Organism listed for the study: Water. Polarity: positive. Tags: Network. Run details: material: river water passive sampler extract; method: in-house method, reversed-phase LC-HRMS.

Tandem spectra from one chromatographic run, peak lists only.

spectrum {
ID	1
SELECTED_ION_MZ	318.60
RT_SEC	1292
"m/z","Abund"
"95.0853","60"
"105.0663","55"
"105.0692","100"
"107.0834","89"
"109.0990","63"
"119.0821","78"
"119.0852","75"
"121.0975","56"
"121.1006","49"
"131.0823","89"
"135.0792","73"
"143.0818","53"
"143.0851","63"
"145.0973","70"
"145.1024","52"
"147.0758","52"
"157.1006","87"
"159.1166","75"
"169.0950","51"
"171.1091","53"
"171.1128","60"
"173.0908","50"
"173.0945","53"
"175.1099","50"
"183.1115","58"
"183.1153","79"
"185.1308","58"
"195.1146","65"
"197.1318","53"
"211.1099","59"
"237.1223","51"
"255.1358","58"
"313.1749","73"
"313.1873","54"
"315.1606","54"
"315.1956","57"
}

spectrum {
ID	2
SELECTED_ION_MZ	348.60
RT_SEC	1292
"m/z","Abund"
"105.0663","93"
"105.0706","57"
"107.0848","78"
"109.0976","48"
"119.0837","100"
"121.0635","57"
"121.0991","51"
"123.0784","61"
"131.0823","58"
"133.0991","85"
"135.0776","80"
"143.0835","55"
"145.0956","69"
"145.1007","64"
"147.1149","50"
"149.0917","81"
"157.0989","89"
"159.0776","53"
"159.1148","92"
"171.1128","48"
"173.0908","51"
"173.0945","53"
"177.0922","49"
"183.1172","50"
"185.1289","61"
"185.1327","57"
"187.1074","49"
"195.1146","50"
"211.1120","48"
"213.1239","68"
"316.0511","60"
"316.0585","64"
"331.0782","66"
"331.0884","49"
"345.1673","48"
"345.1960","55"
}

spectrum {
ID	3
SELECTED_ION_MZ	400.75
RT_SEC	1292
"m/z","Abund"
"107.0848","40"
"109.0609","38"
"109.0638","32"
"109.0990","28"
"119.0837","60"
"121.0991","41"
"123.0784","36"
"131.0823","29"
"133.0991","37"
"135.0792","37"
"145.0956","34"
"145.0990","51"
"147.0792","29"
"149.0951","33"
"151.0747","35"
"155.0661","40"
"157.0989","39"
"159.1131","36"
"159.1166","32"
"161.0937","31"
"161.0973","31"
"171.1128","42"
"171.1165","32"
"173.0927","28"
"173.0964","36"
"207.0945","100"
"377.1514","39"
"383.1926","30"
"385.1987","32"
"387.1823","28"
"387.2127","28"
"389.1960","30"
"391.2177","28"
"397.1910","29"
"397.1966","31"
"399.2165","28"
}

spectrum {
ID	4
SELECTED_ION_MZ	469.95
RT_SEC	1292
"m/z","Abund"
"135.0792","76"
"155.0643","82"
"155.0696","100"
"433.2329","83"
"437.2014","76"
"437.2102","80"
"439.2028","78"
"439.2204","97"
"439.2469","95"
"440.2420","84"
"441.1880","79"
"443.2251","98"
"445.2135","95"
"445.2224","81"
"445.2638","84"
"445.2757","77"
"447.2093","78"
"451.1994","77"
"453.2205","92"
"453.2295","79"
"455.1923","98"
"455.2042","78"
"455.2102","98"
"455.2282","87"
"455.2342","81"
"455.2462","80"
"457.2013","80"
"457.2133","84"
"459.2087","79"
"459.2208","76"
"459.2298","85"
"459.2388","78"
"461.1934","81"
"461.2326","81"
"463.2368","100"
"465.2150","80"
}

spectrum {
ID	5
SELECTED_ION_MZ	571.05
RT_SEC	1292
"m/z","Abund"
"475.2092","72"
"513.1841","66"
"513.2000","68"
"513.2191","81"
"513.2540","69"
"515.2183","89"
"515.2311","73"
"515.2470","100"
"515.2534","83"
"515.2598","68"
"515.2789","69"
"517.2215","68"
"517.2470","88"
"517.2534","69"
"519.2061","66"
"519.2445","75"
"523.2607","69"
"525.2054","69"
"525.2279","70"
"525.2375","78"
"527.2246","78"
"527.2536","66"
"529.2154","69"
"529.2444","71"
"529.2671","90"
"529.2864","70"
"539.2192","69"
"543.2659","69"
"545.2670","66"
"547.2325","76"
"549.2245","81"
"551.2168","87"
"555.2420","70"
"555.2552","76"
"557.2651","70"
"561.2558","68"
}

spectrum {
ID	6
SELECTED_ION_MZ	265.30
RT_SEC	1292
"m/z","Abund"
"91.0550","46"
"93.0660","46"
"105.0678","100"
"105.0722","56"
"107.0834","45"
"107.0863","45"
"117.0701","44"
"119.0822","64"
"119.0853","67"
"121.1007","44"
"128.0589","40"
"129.0665","44"
"131.0486","61"
"131.0840","61"
"133.0992","62"
"142.0744","41"
"143.0785","38"
"143.0836","78"
"145.0991","90"
"147.0759","39"
"147.0793","36"
"147.1133","45"
"155.0802","48"
"157.0972","75"
"159.1132","50"
"159.1167","50"
"161.0920","46"
"169.0970","53"
"169.1024","47"
"171.1092","40"
"171.1147","59"
"173.0928","41"
"173.0983","38"
"181.0978","39"
"183.1136","40"
"187.1113","38"
}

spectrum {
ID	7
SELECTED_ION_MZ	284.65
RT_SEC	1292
"m/z","Abund"
"62.9979","56"
"81.0686","54"
"93.0660","45"
"98.9823","46"
"105.0678","100"
"107.0834","60"
"107.0863","63"
"109.0976","43"
"117.0670","41"
"119.0837","78"
"123.0785","48"
"129.0681","55"
"131.0824","79"
"133.0976","78"
"133.1009","62"
"143.0819","62"
"145.0991","82"
"147.0793","41"
"149.0969","44"
"157.0972","82"
"157.1008","81"
"159.0777","45"
"159.1114","51"
"159.1149","58"
"161.0920","57"
"169.0988","59"
"171.1147","56"
"173.0909","41"
"173.0946","44"
"181.0978","54"
"183.1117","49"
"183.1174","42"
"185.1271","53"
"195.1167","47"
"197.1300","43"
"201.1218","44"
}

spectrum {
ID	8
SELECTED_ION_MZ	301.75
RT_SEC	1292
"m/z","Abund"
"81.0673","47"
"105.0664","81"
"105.0707","61"
"107.0849","88"
"119.0822","83"
"121.0621","63"
"121.1007","56"
"129.0681","56"
"131.0824","72"
"133.1009","69"
"143.0836","100"
"145.0991","70"
"147.1133","59"
"147.1185","57"
"155.0837","74"
"155.0872","49"
"157.1008","77"
"159.1114","57"
"161.0956","68"
"169.1006","51"
"171.1111","50"
"171.1147","72"
"171.1203","48"
"173.1297","50"
"183.1136","56"
"183.1174","57"
"187.1133","54"
"195.1148","49"
"197.1241","60"
"199.1080","51"
"207.1128","54"
"209.1280","68"
"209.1320","56"
"297.1449","56"
"299.1569","49"
"299.1617","55"
}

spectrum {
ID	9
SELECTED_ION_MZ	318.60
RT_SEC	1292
"m/z","Abund"
"93.0674","56"
"95.0840","66"
"105.0664","65"
"105.0693","61"
"105.0722","59"
"107.0834","73"
"119.0822","100"
"121.0621","65"
"121.1007","54"
"123.0785","56"
"131.0807","54"
"131.0840","60"
"133.0976","74"
"135.0760","55"
"143.0836","69"
"143.0869","66"
"145.0991","97"
"157.0972","88"
"157.1008","81"
"159.1114","67"
"159.1167","79"
"161.0920","74"
"161.0956","82"
"169.0970","75"
"171.1147","69"
"173.0946","73"
"183.1136","81"
"185.1290","75"
"187.1094","73"
"195.1167","63"
"211.1101","64"
"211.1448","62"
"215.1023","56"
"311.1635","62"
"313.1727","87"
"315.1883","72"
}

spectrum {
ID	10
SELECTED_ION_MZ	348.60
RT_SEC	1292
"m/z","Abund"
"81.0673","51"
"105.0678","63"
"107.0849","89"
"119.0822","77"
"121.0991","71"
"123.0769","63"
"131.0824","54"
"131.0856","57"
"133.0960","63"
"133.1009","72"
"135.0760","65"
"135.0809","54"
"143.0802","54"
"145.0991","100"
"147.1151","55"
"157.0990","68"
"159.1167","52"
"161.0938","72"
"171.1147","77"
"173.0946","58"
"173.1297","55"
"183.1136","59"
"185.1271","49"
"185.1309","74"
"189.1235","51"
"195.1148","66"
"209.1341","51"
"227.1067","69"
"227.1384","50"
"253.1598","50"
"316.0562","86"
"329.1704","52"
"331.0733","50"
"331.0784","59"
"331.0861","53"
"345.1675","52"
}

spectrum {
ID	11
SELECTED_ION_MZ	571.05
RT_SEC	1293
"m/z","Abund"
"513.2194","62"
"513.2258","89"
"513.2354","68"
"513.2512","100"
"515.2187","79"
"515.2250","75"
"515.2378","70"
"515.2442","74"
"515.2537","72"
"515.2601","75"
"517.2378","67"
"519.2001","76"
"519.2225","66"
"521.2494","71"
"523.1550","68"
"525.2089","61"
"525.2250","64"
"525.2637","68"
"527.2411","64"
"527.2540","68"
"527.2636","64"
"529.2545","66"
"529.2675","68"
"533.2702","65"
"535.2529","63"
"537.2393","59"
"539.2098","67"
"541.2263","60"
"543.1975","61"
"543.2270","67"
"545.2412","59"
"545.2477","95"
"547.2624","60"
"549.2084","66"
"555.2523","65"
"561.2595","59"
}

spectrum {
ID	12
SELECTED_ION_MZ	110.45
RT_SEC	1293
"m/z","Abund"
"51.0216","16"
"53.0367","7"
"55.0532","21"
"55.9328","98"
"56.9400","19"
"56.9431","13"
"57.9337","61"
"58.0642","100"
"59.0719","38"
"59.9285","24"
"62.9289","26"
"64.9246","6"
"64.9268","5"
"65.0378","20"
"67.0526","10"
"67.0549","11"
"67.9326","6"
"70.0631","6"
"71.9273","18"
"71.9320","7"
"72.9357","47"
"77.0371","40"
"79.0537","14"
"79.9399","6"
"80.0479","7"
"81.0660","5"
"81.0686","5"
"81.9355","97"
"84.0753","5"
"84.0791","17"
"84.0817","15"
"91.0536","35"
"98.9599","5"
"103.0500","7"
"103.0529","6"
"105.0678","14"
}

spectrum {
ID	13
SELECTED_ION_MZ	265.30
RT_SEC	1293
"m/z","Abund"
"81.0660","44"
"91.0523","58"
"93.0674","59"
"105.0693","100"
"107.0834","77"
"117.0670","45"
"119.0837","94"
"121.0960","47"
"128.0589","48"
"129.0649","44"
"129.0681","57"
"131.0486","92"
"131.0824","68"
"133.0976","73"
"133.1009","54"
"135.0760","48"
"143.0836","94"
"145.0991","92"
"145.1025","77"
"147.0776","45"
"155.0802","47"
"155.0837","65"
"156.0906","57"
"157.0972","73"
"159.0795","44"
"159.1149","63"
"159.1185","53"
"169.0951","48"
"169.1006","57"
"171.1147","70"
"173.0946","49"
"183.1117","45"
"183.1193","48"
"185.0927","45"
"185.1290","52"
"213.1241","47"
}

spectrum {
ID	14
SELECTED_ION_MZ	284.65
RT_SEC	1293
"m/z","Abund"
"81.0673","66"
"95.0827","50"
"105.0678","86"
"107.0834","62"
"107.0863","61"
"109.1006","53"
"119.0807","84"
"119.0837","98"
"121.0991","50"
"131.0824","86"
"133.1009","69"
"135.0793","64"
"143.0819","83"
"143.0853","100"
"145.0940","50"
"145.0974","53"
"145.1008","63"
"149.0969","51"
"155.0819","52"
"155.0854","52"
"157.1008","86"
"159.0795","61"
"159.1149","69"
"161.0903","51"
"167.0839","49"
"169.0988","65"
"171.1129","74"
"171.1166","90"
"173.0928","57"
"173.0965","55"
"179.0838","49"
"181.0997","63"
"187.1113","50"
"197.1319","50"
"209.1341","51"
"277.0498","57"
}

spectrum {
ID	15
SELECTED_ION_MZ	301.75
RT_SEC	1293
"m/z","Abund"
"91.0523","54"
"93.0688","69"
"105.0678","98"
"105.0707","90"
"107.0820","91"
"119.0807","79"
"119.0837","100"
"121.0636","59"
"121.0991","62"
"123.0785","54"
"131.0807","59"
"131.0840","80"
"133.0960","61"
"133.1025","56"
"143.0802","54"
"143.0836","81"
"145.1008","83"
"155.0854","56"
"157.0990","93"
"159.0777","53"
"159.1132","75"
"159.1167","63"
"161.0938","74"
"169.0988","67"
"169.1024","76"
"171.1129","69"
"173.0946","57"
"183.1098","58"
"183.1136","67"
"183.1174","66"
"185.1271","53"
"185.1309","61"
"195.1167","72"
"197.1319","71"
"225.1244","64"
"299.1617","54"
}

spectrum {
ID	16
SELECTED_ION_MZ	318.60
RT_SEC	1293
"m/z","Abund"
"81.0698","66"
"105.0678","87"
"107.0834","83"
"109.0639","73"
"119.0837","90"
"121.0991","52"
"123.0785","52"
"131.0824","67"
"133.1009","63"
"135.0777","63"
"135.0809","73"
"143.0819","63"
"143.0853","59"
"145.0957","61"
"145.1008","100"
"157.0972","63"
"157.1025","57"
"159.1132","60"
"161.0920","63"
"161.0956","55"
"171.1147","56"
"173.0946","76"
"183.1136","77"
"185.0946","54"
"185.1290","56"
"187.1133","56"
"197.1300","56"
"209.1320","56"
"211.1121","58"
"305.0939","59"
"311.1660","53"
"311.1709","52"
"313.1801","54"
"313.1851","58"
"315.1883","60"
"315.1933","55"
}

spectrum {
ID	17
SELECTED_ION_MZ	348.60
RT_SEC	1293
"m/z","Abund"
"81.0673","48"
"105.0693","67"
"107.0834","88"
"109.0991","51"
"119.0822","100"
"121.0960","53"
"121.1007","64"
"123.0800","56"
"131.0824","54"
"133.0976","91"
"135.0777","59"
"135.0809","62"
"143.0836","70"
"145.0940","54"
"145.0974","70"
"147.0793","50"
"147.1116","48"
"155.0819","48"
"157.0990","80"
"159.1149","77"
"159.1185","48"
"169.0988","65"
"171.1147","63"
"173.0928","57"
"173.1334","61"
"175.1119","50"
"185.1290","58"
"187.1075","55"
"195.1167","50"
"269.1526","52"
"316.0537","60"
"316.0612","54"
"329.1755","49"
"331.0733","65"
"331.0810","70"
"331.0861","55"
}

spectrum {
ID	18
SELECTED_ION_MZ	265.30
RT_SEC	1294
"m/z","Abund"
"81.0698","46"
"91.0536","47"
"95.0840","41"
"105.0678","76"
"107.0834","55"
"107.0863","49"
"109.0624","47"
"119.0822","74"
"119.0853","76"
"129.0649","42"
"131.0454","54"
"131.0486","46"
"131.0791","52"
"131.0839","52"
"133.0976","58"
"133.1024","48"
"141.0655","41"
"141.0688","44"
"143.0852","88"
"145.0974","71"
"145.1007","80"
"155.0836","60"
"156.0923","40"
"157.0972","100"
"159.1149","64"
"159.1184","45"
"169.0951","50"
"169.0988","64"
"171.1147","64"
"171.1184","46"
"173.0927","47"
"181.0997","47"
"185.1290","43"
"195.1127","40"
"197.1280","41"
"199.1119","40"
}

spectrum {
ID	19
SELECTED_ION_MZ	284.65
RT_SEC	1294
"m/z","Abund"
"93.0687","52"
"95.0840","49"
"105.0649","82"
"105.0678","85"
"107.0819","50"
"107.0863","58"
"109.0639","49"
"119.0837","98"
"121.0620","58"
"121.0991","73"
"123.0785","63"
"131.0839","100"
"133.0976","66"
"133.1008","63"
"135.0793","61"
"143.0802","58"
"143.0852","56"
"145.0990","89"
"149.0952","52"
"157.0972","95"
"159.1131","59"
"161.0938","51"
"168.0470","46"
"169.0988","58"
"169.1024","46"
"171.1129","56"
"171.1165","71"
"173.0927","54"
"173.1315","49"
"181.0978","60"
"183.1154","67"
"197.1299","53"
"199.1099","50"
"213.1220","49"
"277.0521","48"
"277.0591","55"
}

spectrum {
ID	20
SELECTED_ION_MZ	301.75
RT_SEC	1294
"m/z","Abund"
"105.0678","100"
"107.0834","61"
"119.0837","87"
"131.0823","52"
"131.0855","50"
"133.0992","75"
"143.0819","72"
"143.0852","67"
"143.0886","51"
"145.0957","50"
"145.0990","92"
"147.1133","63"
"147.1167","63"
"157.0972","77"
"159.0777","65"
"159.1113","49"
"159.1149","80"
"161.0938","51"
"169.0969","58"
"169.1006","53"
"171.1129","57"
"173.0946","62"
"173.1334","58"
"175.1119","48"
"183.1135","48"
"185.1290","50"
"187.1055","55"
"195.1167","62"
"197.1319","49"
"209.1279","58"
"211.1121","52"
"213.1220","49"
"239.1437","50"
"299.1617","64"
"299.1665","53"
"299.1932","48"
}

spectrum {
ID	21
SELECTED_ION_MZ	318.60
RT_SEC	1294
"m/z","Abund"
"95.0840","60"
"105.0678","94"
"107.0834","72"
"109.0639","59"
"119.0837","99"
"131.0823","73"
"131.0855","61"
"133.0976","100"
"133.1024","58"
"143.0802","70"
"145.0990","99"
"149.0935","66"
"149.0969","62"
"157.0972","69"
"157.1025","65"
"159.1149","86"
"161.0920","68"
"161.0956","61"
"171.1110","57"
"171.1165","72"
"173.0983","73"
"183.1154","74"
"195.1127","64"
"199.1099","72"
"209.1300","61"
"213.1240","66"
"225.1201","57"
"227.1426","62"
"229.1550","59"
"305.0865","62"
"311.1560","65"
"311.1609","59"
"313.1676","59"
"313.1776","83"
"315.1932","63"
"315.1982","62"
}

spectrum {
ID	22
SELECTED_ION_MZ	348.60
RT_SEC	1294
"m/z","Abund"
"81.0685","49"
"105.0649","47"
"105.0678","91"
"107.0834","76"
"119.0853","100"
"121.0960","53"
"121.1007","52"
"123.0785","60"
"131.0823","50"
"133.0976","61"
"133.1024","48"
"135.0776","57"
"143.0835","50"
"145.1007","77"
"149.0935","50"
"157.0972","82"
"159.1113","57"
"159.1149","58"
"161.0920","56"
"161.0956","50"
"171.1129","59"
"175.1100","49"
"181.0978","47"
"183.1116","52"
"215.1393","50"
"316.0562","75"
"316.0612","51"
"329.1780","51"
"331.0758","52"
"331.0809","68"
"331.0886","58"
"339.1945","50"
"341.1780","62"
"343.1568","50"
"343.1880","60"
"343.1932","58"
}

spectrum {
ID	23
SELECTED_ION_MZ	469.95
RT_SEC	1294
"m/z","Abund"
"277.0521","78"
"277.0568","64"
"435.1697","77"
"435.1756","72"
"435.1902","67"
"435.2019","67"
"437.1635","77"
"437.1693","68"
"437.1840","63"
"437.2134","62"
"439.2177","69"
"441.2148","73"
"441.2325","66"
"443.2253","65"
"443.2312","70"
"445.1900","62"
"445.2137","69"
"445.2374","70"
"445.2433","83"
"445.2640","63"
"447.1560","66"
"447.1976","97"
"447.2095","69"
"447.2362","75"
"455.1925","69"
"455.2164","64"
"455.2374","69"
"457.1865","69"
"457.2135","63"
"457.2225","100"
"457.2585","66"
"459.1999","84"
"459.2240","73"
"459.2330","64"
"459.2390","83"
"465.2213","62"
}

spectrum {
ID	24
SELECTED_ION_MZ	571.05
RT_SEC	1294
"m/z","Abund"
"513.2161","68"
"513.2256","66"
"513.2511","81"
"514.2153","61"
"515.1931","75"
"515.2217","78"
"515.2281","81"
"515.2377","68"
"515.2441","91"
"515.2536","90"
"515.2728","64"
"517.2217","62"
"521.2429","60"
"523.2449","68"
"525.2313","59"
"527.2281","64"
"527.2506","60"
"527.2635","68"
"529.2576","67"
"531.2328","66"
"531.2426","100"
"531.2555","63"
"533.2182","64"
"535.2008","60"
"535.2268","68"
"537.2424","60"
"539.2585","61"
"543.2694","65"
"545.2083","69"
"545.2313","65"
"555.2225","61"
"555.2754","61"
"557.2355","69"
"561.2394","70"
"565.2443","69"
"567.2755","74"
}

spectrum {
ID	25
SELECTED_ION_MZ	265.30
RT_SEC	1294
"m/z","Abund"
"81.0685","48"
"91.0523","48"
"95.0854","39"
"105.0678","100"
"107.0819","60"
"107.0849","60"
"109.0610","42"
"117.0685","59"
"119.0822","85"
"121.1007","50"
"123.0769","47"
"128.0589","42"
"129.0665","61"
"131.0470","42"
"131.0839","94"
"133.0976","69"
"135.0809","41"
"141.0688","55"
"143.0852","85"
"145.0974","99"
"149.0918","41"
"155.0819","61"
"155.0871","46"
"156.0906","41"
"157.0990","100"
"159.1131","78"
"169.0988","60"
"169.1024","58"
"171.1110","62"
"171.1165","74"
"173.0964","58"
"183.1116","47"
"185.0946","42"
"185.1309","50"
"197.1299","46"
"199.1119","45"
}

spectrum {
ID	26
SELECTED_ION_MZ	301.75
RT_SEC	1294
"m/z","Abund"
"105.0678","85"
"107.0834","58"
"107.0863","60"
"109.0639","50"
"119.0837","100"
"121.0991","54"
"123.0785","56"
"131.0839","62"
"133.0976","75"
"143.0835","91"
"144.1333","62"
"144.1367","83"
"144.1401","49"
"145.0957","61"
"145.0990","71"
"145.1024","58"
"147.1167","59"
"149.0969","48"
"155.0854","49"
"157.0954","61"
"157.0990","91"
"159.1113","62"
"159.1149","55"
"159.1184","57"
"169.0969","80"
"171.1147","58"
"173.0909","59"
"173.0946","52"
"173.1260","51"
"175.1119","55"
"183.1116","57"
"185.1252","51"
"187.1094","54"
"195.1108","61"
"297.1617","48"
"299.1641","57"
}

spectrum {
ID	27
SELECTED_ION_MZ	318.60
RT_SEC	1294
"m/z","Abund"
"81.0685","45"
"105.0664","51"
"105.0693","68"
"107.0819","48"
"107.0849","47"
"119.0837","100"
"121.0651","45"
"131.0807","60"
"131.0839","48"
"133.0992","62"
"135.0776","49"
"135.0809","63"
"145.0974","53"
"145.1007","47"
"147.0827","55"
"155.0819","49"
"155.0854","61"
"157.0972","55"
"157.1007","55"
"159.0777","52"
"159.1149","65"
"171.1147","55"
"173.0964","45"
"173.1278","45"
"183.1154","54"
"185.1328","47"
"187.1094","58"
"195.1127","48"
"197.1260","44"
"211.1060","59"
"313.1701","47"
"313.1751","53"
"313.1825","58"
"313.1875","47"
"315.1857","46"
"315.1932","44"
}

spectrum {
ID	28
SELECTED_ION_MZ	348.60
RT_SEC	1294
"m/z","Abund"
"105.0664","76"
"107.0805","80"
"107.0834","89"
"109.0610","56"
"109.1005","57"
"119.0837","100"
"121.0991","83"
"123.0785","56"
"131.0823","65"
"131.0872","62"
"133.0976","54"
"133.1008","64"
"135.0793","70"
"145.0990","93"
"147.0793","58"
"157.0937","54"
"157.0972","96"
"159.0795","59"
"159.1131","65"
"159.1167","54"
"161.0938","63"
"169.0969","61"
"171.1110","73"
"173.0946","55"
"183.1135","59"
"185.1271","56"
"187.1075","56"
"187.1113","58"
"209.1320","59"
"213.1261","67"
"217.1186","57"
"223.1130","61"
"329.1755","59"
"331.0784","76"
"331.1857","55"
"345.1649","57"
}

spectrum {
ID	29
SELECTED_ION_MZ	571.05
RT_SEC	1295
"m/z","Abund"
"513.2098","72"
"513.2448","81"
"513.2607","74"
"515.2217","73"
"515.2345","78"
"515.2600","97"
"517.2377","73"
"519.2159","72"
"525.2185","74"
"525.2281","93"
"525.2378","81"
"525.2861","92"
"527.2410","78"
"527.2506","73"
"529.2027","75"
"529.2221","72"
"529.2318","78"
"529.2512","76"
"531.2361","81"
"533.2247","100"
"533.2474","76"
"535.2495","75"
"539.2488","79"
"541.2458","88"
"543.2629","91"
"543.2792","73"
"545.2115","79"
"545.2214","77"
"549.2181","70"
"551.2269","82"
"551.2434","98"
"553.2724","72"
"561.2228","74"
"565.2410","70"
"567.2420","77"
"569.2667","91"
}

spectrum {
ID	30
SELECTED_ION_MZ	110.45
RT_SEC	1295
"m/z","Abund"
"51.0205","16"
"53.0366","7"
"53.0397","6"
"53.9381","5"
"55.0532","12"
"55.9338","88"
"56.0483","5"
"56.9410","20"
"57.9337","53"
"58.0641","100"
"59.0730","30"
"59.9296","20"
"59.9317","9"
"60.9873","5"
"62.9277","19"
"64.9257","5"
"65.0377","16"
"67.0514","9"
"67.9314","4"
"67.9349","6"
"70.0642","4"
"71.9272","15"
"72.9357","55"
"77.0371","30"
"79.0524","12"
"80.0466","8"
"80.0491","7"
"81.0685","5"
"81.9354","85"
"84.0791","13"
"91.0536","22"
"93.0674","5"
"98.9613","6"
"99.9455","4"
"103.0514","7"
"105.0678","10"
}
